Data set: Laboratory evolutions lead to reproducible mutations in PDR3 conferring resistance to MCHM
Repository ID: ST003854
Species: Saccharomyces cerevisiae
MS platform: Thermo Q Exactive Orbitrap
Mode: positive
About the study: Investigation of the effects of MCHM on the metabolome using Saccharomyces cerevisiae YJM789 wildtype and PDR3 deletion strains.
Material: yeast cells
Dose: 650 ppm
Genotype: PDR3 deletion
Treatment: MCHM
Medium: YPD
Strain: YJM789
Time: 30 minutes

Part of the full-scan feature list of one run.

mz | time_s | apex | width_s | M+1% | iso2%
181.134 | 38 | 1.2e6 | 6 | 12 | -
121.076 | 38 | 1.1e6 | 5 | - | -
198.095 | 38 | 1.3e5 | 3 | - | -
188.165 | 38 | 1.2e5 | 8 | - | -
145.076 | 39 | 7.9e5 | 4 | - | -
150.092 | 39 | 6.9e5 | 6 | - | -
165.103 | 39 | 6.4e5 | 7 | - | -
233.129 | 39 | 3.2e5 | 5 | - | -
80.949 | 39 | 2.2e5 | 14 | - | -
98.097 | 39 | 2.1e5 | 5 | - | -
197.092 | 39 | 2.0e5 | 4 | - | -
253.191 | 39 | 1.4e5 | 11 | - | -
120.066 | 39 | 1.4e5 | 6 | - | -
229.118 | 39 | 1.3e5 | 7 | - | -
273.160 | 39 | 1.3e5 | 7 | - | -
111.056 | 39 | 1.1e5 | 4 | - | -
259.144 | 39 | 1.1e5 | 7 | - | -
193.134 | 40 | 1.8e6 | 5 | 12 | -
145.061 | 40 | 1.1e6 | 4 | - | -
186.088 | 40 | 3.4e5 | 4 | - | -
235.144 | 40 | 2.3e5 | 8 | - | -
130.123 | 40 | 2.2e5 | 5 | - | -
163.072 | 40 | 2.1e5 | 4 | - | -
286.140 | 40 | 2.1e5 | 10 | - | -
59.073 | 40 | 2.1e5 | 10 | - | -
177.103 | 40 | 2.0e5 | 11 | - | -
383.277 | 40 | 1.6e5 | 42 | - | -
191.118 | 40 | 1.2e5 | 10 | - | -
243.134 | 40 | 1.0e5 | 6 | - | -
384.296 | 40 | 8.7e4 | 15 | - | -
82.946 | 40 | 7.7e4 | 6 | - | -
105.039 | 40 | 6.9e4 | 6 | - | -
217.020 | 41 | 8.7e5 | 5 | - | -
111.092 | 41 | 6.6e5 | 6 | - | -
173.056 | 41 | 5.4e5 | 5 | - | -
194.118 | 41 | 3.8e5 | 10 | - | -
162.078 | 41 | 3.3e5 | 5 | - | -
142.123 | 41 | 2.3e5 | 5 | - | -
155.045 | 41 | 2.3e5 | 5 | - | -
286.104 | 41 | 1.3e5 | 5 | - | -
